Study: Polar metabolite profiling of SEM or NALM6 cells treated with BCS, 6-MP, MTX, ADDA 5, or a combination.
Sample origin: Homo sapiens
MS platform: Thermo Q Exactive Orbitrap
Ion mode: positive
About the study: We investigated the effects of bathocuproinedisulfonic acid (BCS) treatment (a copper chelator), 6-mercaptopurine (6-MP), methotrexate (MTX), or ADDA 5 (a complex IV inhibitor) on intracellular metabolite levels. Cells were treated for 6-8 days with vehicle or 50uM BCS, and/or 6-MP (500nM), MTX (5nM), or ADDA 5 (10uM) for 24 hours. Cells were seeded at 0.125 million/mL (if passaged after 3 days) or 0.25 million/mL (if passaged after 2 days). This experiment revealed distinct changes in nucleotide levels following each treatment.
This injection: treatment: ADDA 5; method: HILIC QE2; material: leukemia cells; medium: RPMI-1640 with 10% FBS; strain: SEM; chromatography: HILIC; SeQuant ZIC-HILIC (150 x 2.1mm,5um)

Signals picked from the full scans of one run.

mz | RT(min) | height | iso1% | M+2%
337.135 | 11.56 | 1.2e5 | - | -
441.079 | 11.56 | 9.6e4 | - | -
147.029 | 11.59 | 6.6e5 | - | -
231.061 | 11.59 | 5.8e5 | - | -
183.040 | 11.59 | 3.2e5 | - | -
361.087 | 11.59 | 3.2e5 | - | -
129.018 | 11.59 | 2.4e5 | - | -
513.119 | 11.59 | 1.7e5 | - | -
482.996 | 11.59 | 1.1e5 | - | -
271.054 | 11.59 | 1.0e5 | - | -
301.053 | 11.59 | 9.8e4 | - | -
451.119 | 11.61 | 1.1e6 | 17 | -
645.129 | 11.61 | 1.5e5 | - | -
575.147 | 11.61 | 1.1e5 | - | -
330.029 | 11.61 | 9.2e4 | - | -
507.091 | 11.61 | 8.9e4 | - | -
251.027 | 11.64 | 4.1e5 | - | -
246.001 | 11.64 | 2.2e5 | - | -
432.076 | 11.64 | 8.8e4 | - | -
474.084 | 11.66 | 1.8e5 | - | -
410.092 | 11.66 | 1.2e5 | - | -
437.104 | 11.69 | 2.6e5 | - | -
209.049 | 11.69 | 1.3e5 | - | -
425.083 | 11.69 | 8.7e4 | - | -
275.050 | 11.71 | 2.1e5 | - | -
549.168 | 11.71 | 2.0e5 | - | -
457.072 | 11.71 | 1.7e5 | - | -
407.092 | 11.71 | 1.6e5 | - | -
434.092 | 11.74 | 1.8e5 | - | -
618.323 | 11.74 | 1.1e5 | - | -
410.140 | 11.74 | 1.1e5 | - | -
444.077 | 11.74 | 9.3e4 | - | -
386.080 | 11.76 | 6.0e5 | - | -
469.130 | 11.76 | 2.3e5 | - | -
405.075 | 11.76 | 2.1e5 | - | -
267.118 | 11.76 | 1.5e5 | - | -
512.136 | 11.76 | 1.2e5 | - | -
272.087 | 11.76 | 1.2e5 | - | -
165.029 | 11.76 | 1.2e5 | - | -
254.106 | 11.76 | 8.5e4 | - | -
383.092 | 11.79 | 6.1e5 | 14 | -
302.097 | 11.79 | 4.8e5 | - | -
597.999 | 11.79 | 3.3e5 | 26 | -
740.009 | 11.79 | 3.0e5 | 34 | 21
174.998 | 11.79 | 2.4e5 | - | -
274.066 | 11.79 | 2.0e5 | - | -
211.019 | 11.79 | 1.3e5 | - | -
379.086 | 11.79 | 1.0e5 | - | -
179.045 | 11.79 | 8.7e4 | - | -
114.111 | 11.79 | 8.7e4 | - | -
320.108 | 11.81 | 5.5e5 | 14 | -
369.053 | 11.81 | 5.1e5 | - | -
172.024 | 11.81 | 2.3e5 | - | -
268.066 | 11.81 | 1.8e5 | - | -
537.038 | 11.81 | 1.7e5 | - | -
238.038 | 11.81 | 1.2e5 | - | -
209.055 | 11.81 | 1.2e5 | - | -
450.087 | 11.81 | 9.7e4 | - | -
375.065 | 11.81 | 8.8e4 | - | -
492.110 | 11.81 | 8.7e4 | - | -
319.076 | 11.84 | 5.0e5 | - | -
240.050 | 11.84 | 3.3e5 | - | -
301.066 | 11.84 | 3.0e5 | - | -
233.026 | 11.84 | 2.3e5 | - | -
191.038 | 11.84 | 1.9e5 | - | -
211.071 | 11.84 | 1.1e5 | - | -
421.334 | 11.84 | 8.9e4 | - | -
187.035 | 11.84 | 8.9e4 | - | -
220.093 | 11.86 | 4.4e5 | - | -
338.071 | 11.86 | 4.3e5 | - | -
269.037 | 11.86 | 2.1e5 | - | -
613.157 | 11.86 | 2.1e5 | - | -
226.034 | 11.86 | 1.9e5 | - | -
200.040 | 11.86 | 1.7e5 | - | -
211.035 | 11.86 | 1.6e5 | - | -
124.024 | 11.86 | 1.5e5 | - | -
302.061 | 11.86 | 9.3e4 | - | -
220.133 | 11.86 | 9.2e4 | - | -
244.045 | 11.89 | 7.5e5 | 13 | -
443.051 | 11.89 | 4.9e5 | 25 | -
165.051 | 11.89 | 3.3e5 | - | -
323.045 | 11.89 | 3.0e5 | - | -
124.041 | 11.89 | 2.8e5 | - | -
465.033 | 11.89 | 2.5e5 | - | -
706.224 | 11.89 | 1.6e5 | - | -
274.040 | 11.89 | 1.2e5 | - | -
228.975 | 11.89 | 1.2e5 | - | -
259.092 | 11.89 | 1.2e5 | - | -
141.051 | 11.89 | 1.2e5 | - | -
226.075 | 11.89 | 1.1e5 | - | -
172.060 | 11.89 | 1.0e5 | - | -
266.026 | 11.89 | 9.3e4 | - | -
195.025 | 11.91 | 1.1e6 | 10 | 14
619.165 | 11.91 | 6.0e5 | 22 | -
289.066 | 11.91 | 3.4e5 | - | -
82.014 | 11.91 | 3.2e5 | - | -
156.991 | 11.91 | 2.5e5 | - | -
236.051 | 11.91 | 2.3e5 | - | -
144.029 | 11.91 | 1.5e5 | - | -
161.096 | 11.91 | 1.5e5 | - | -
194.030 | 11.91 | 1.3e5 | - | -
115.964 | 11.91 | 1.1e5 | - | -
289.102 | 11.91 | 9.4e4 | - | -
173.201 | 11.91 | 8.8e4 | - | -
253.103 | 11.94 | 7.4e5 | - | -
617.946 | 11.94 | 2.7e5 | - | -
506.077 | 11.94 | 2.5e5 | - | -
485.124 | 11.94 | 1.8e5 | - | -
199.108 | 11.94 | 1.2e5 | - | -
139.988 | 11.94 | 1.1e5 | - | -
263.050 | 11.94 | 1.1e5 | - | -
217.045 | 11.94 | 1.0e5 | - | -
157.989 | 11.94 | 9.0e4 | - | -
372.007 | 11.94 | 8.9e4 | - | -
176.103 | 11.96 | 4.7e5 | - | -
265.066 | 11.96 | 2.6e5 | - | -
617.821 | 11.96 | 2.1e5 | - | -
590.088 | 11.96 | 1.5e5 | - | -
126.055 | 11.99 | 7.9e5 | - | -
144.065 | 11.99 | 7.5e5 | - | -
184.108 | 11.99 | 6.3e5 | - | -
388.048 | 11.99 | 5.4e5 | 14 | -
706.081 | 11.99 | 1.4e5 | - | -
115.039 | 11.99 | 1.4e5 | - | -
203.150 | 11.99 | 1.0e5 | - | -
454.096 | 11.99 | 9.2e4 | - | -
601.126 | 12.01 | 1.5e5 | - | -
706.510 | 12.01 | 8.6e4 | - | -
344.058 | 12.04 | 2.5e5 | - | -
190.119 | 12.06 | 2.8e5 | - | -
618.072 | 12.06 | 2.3e5 | - | -
617.696 | 12.06 | 1.0e5 | - | -
428.082 | 12.06 | 9.5e4 | - | -
245.076 | 12.09 | 2.0e5 | - | -
308.108 | 12.09 | 8.8e4 | - | -
475.082 | 12.11 | 5.0e5 | - | -
603.141 | 12.11 | 4.7e5 | 23 | -
635.106 | 12.11 | 2.5e5 | 31 | -
249.071 | 12.11 | 2.4e5 | - | -
467.114 | 12.14 | 3.2e5 | - | -
190.050 | 12.14 | 1.3e5 | - | -
333.056 | 12.14 | 1.1e5 | - | -
705.938 | 12.14 | 1.1e5 | - | -
528.941 | 12.16 | 1.0e5 | - | -
290.050 | 12.16 | 9.2e4 | - | -
523.971 | 12.19 | 2.7e5 | 30 | -
716.981 | 12.19 | 1.8e5 | 31 | -
706.367 | 12.19 | 1.0e5 | - | -
266.134 | 12.19 | 8.7e4 | - | -
502.002 | 12.21 | 1.0e6 | 12 | -
547.972 | 12.21 | 9.5e5 | 27 | 17
319.065 | 12.21 | 3.6e5 | - | -
528.926 | 12.21 | 1.5e5 | - | -
364.050 | 12.21 | 1.4e5 | - | -
444.031 | 12.24 | 4.3e5 | - | -
320.108 | 12.24 | 3.0e5 | - | -
386.080 | 12.24 | 2.6e5 | - | -
505.094 | 12.24 | 2.1e5 | - | -
524.955 | 12.24 | 9.8e4 | - | -
327.007 | 12.24 | 9.6e4 | - | -
476.086 | 12.24 | 9.2e4 | - | -
264.082 | 12.26 | 1.0e5 | - | -
97.028 | 12.26 | 1.0e5 | - | -
320.060 | 12.31 | 7.5e5 | 11 | -
384.076 | 12.31 | 5.1e5 | 11 | -
618.197 | 12.31 | 1.8e5 | - | -
389.032 | 12.31 | 1.4e5 | - | -
417.969 | 12.31 | 1.1e5 | - | -
227.030 | 12.34 | 1.7e5 | - | -
401.103 | 12.34 | 1.2e5 | - | -
292.981 | 12.34 | 8.8e4 | - | -
245.040 | 12.36 | 3.0e5 | - | -
345.055 | 12.36 | 1.8e5 | - | -
305.061 | 12.36 | 1.7e5 | - | -
176.995 | 12.36 | 1.2e5 | - | -
621.103 | 12.36 | 1.1e5 | - | -
310.008 | 12.36 | 8.9e4 | - | -
337.135 | 12.39 | 2.6e5 | - | -
215.016 | 12.39 | 1.6e5 | - | -
256.030 | 12.39 | 9.6e4 | - | -
337.076 | 12.41 | 2.2e5 | - | -
396.076 | 12.41 | 1.7e5 | - | -
297.056 | 12.41 | 1.2e5 | - | -
322.992 | 12.41 | 1.0e5 | - | -
606.084 | 12.44 | 1.6e5 | - | -
362.082 | 12.46 | 9.6e5 | 14 | -
507.055 | 12.46 | 1.6e5 | - | -
385.048 | 12.46 | 1.4e5 | - | -
384.064 | 12.46 | 1.2e5 | - | -
474.099 | 12.46 | 1.1e5 | - | -
461.103 | 12.51 | 4.7e5 | 19 | -
505.959 | 12.54 | 6.9e5 | - | -
378.066 | 12.54 | 1.7e5 | - | -
546.987 | 12.54 | 1.5e5 | - | -
501.096 | 12.54 | 1.3e5 | - | -
527.940 | 12.54 | 1.1e5 | - | -
709.646 | 12.54 | 1.1e5 | - | -
406.097 | 12.56 | 1.3e5 | - | -
507.961 | 12.56 | 1.1e5 | - | -
536.136 | 12.56 | 8.8e4 | - | -
